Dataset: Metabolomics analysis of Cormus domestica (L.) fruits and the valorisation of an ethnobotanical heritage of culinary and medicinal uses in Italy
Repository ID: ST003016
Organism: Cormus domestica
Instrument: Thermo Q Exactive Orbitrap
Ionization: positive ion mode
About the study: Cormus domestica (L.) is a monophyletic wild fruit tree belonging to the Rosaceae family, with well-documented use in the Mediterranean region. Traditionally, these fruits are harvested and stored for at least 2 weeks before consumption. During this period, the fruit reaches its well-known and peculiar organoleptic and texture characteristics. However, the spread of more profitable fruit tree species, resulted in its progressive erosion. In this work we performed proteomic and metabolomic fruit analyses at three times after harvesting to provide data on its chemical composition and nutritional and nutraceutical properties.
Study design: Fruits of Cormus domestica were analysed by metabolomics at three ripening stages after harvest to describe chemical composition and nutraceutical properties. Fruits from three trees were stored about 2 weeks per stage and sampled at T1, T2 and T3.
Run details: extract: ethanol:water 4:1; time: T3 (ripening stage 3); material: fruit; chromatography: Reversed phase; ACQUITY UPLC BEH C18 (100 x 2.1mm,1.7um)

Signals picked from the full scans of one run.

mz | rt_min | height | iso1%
215.1126 | 6.58 | 1.4e6 | -
361.2431 | 6.58 | 1.3e6 | -
278.0809 | 6.58 | 1.3e6 | -
393.1929 | 6.58 | 1.2e6 | -
277.7172 | 6.58 | 9.0e5 | -
263.1164 | 6.59 | 6.8e6 | 12
377.2209 | 6.59 | 4.8e6 | 19
254.0571 | 6.59 | 2.4e6 | -
401.1873 | 6.59 | 1.1e6 | -
239.1765 | 6.59 | 9.1e5 | -
249.1007 | 6.59 | 2.6e6 | -
147.1377 | 6.59 | 1.3e6 | -
429.2574 | 6.60 | 4.0e6 | -
449.7676 | 6.60 | 2.6e6 | 46
831.5540 | 6.60 | 1.2e6 | 47
360.2887 | 6.60 | 1.1e6 | 30
429.7557 | 6.61 | 4.5e6 | 49
90.5076 | 6.61 | 2.9e6 | -
90.5059 | 6.61 | 2.9e6 | -
88.0652 | 6.61 | 2.2e6 | -
811.5693 | 6.61 | 1.9e6 | 122
387.7988 | 6.61 | 1.5e6 | -
90.6191 | 6.61 | 1.4e6 | -
90.6174 | 6.61 | 1.2e6 | -
114.0912 | 6.61 | 1.1e6 | -
431.7828 | 6.61 | 1.0e6 | 79
99.3244 | 6.61 | 1.0e6 | -
88.1767 | 6.61 | 9.7e5 | -
417.7710 | 6.61 | 8.8e5 | 61
809.6218 | 6.61 | 5.1e6 | 39
424.7613 | 6.61 | 5.0e6 | 37
99.1991 | 6.61 | 2.7e6 | -
88.0635 | 6.61 | 2.1e6 | -
882.5637 | 6.61 | 1.1e6 | 47
439.2691 | 6.61 | 1.1e6 | 56
88.1750 | 6.61 | 9.0e5 | -
153.1272 | 6.62 | 4.7e6 | 13
436.2171 | 6.62 | 2.9e6 | 24
419.3295 | 6.62 | 2.4e6 | 68
425.7587 | 6.62 | 1.8e6 | 64
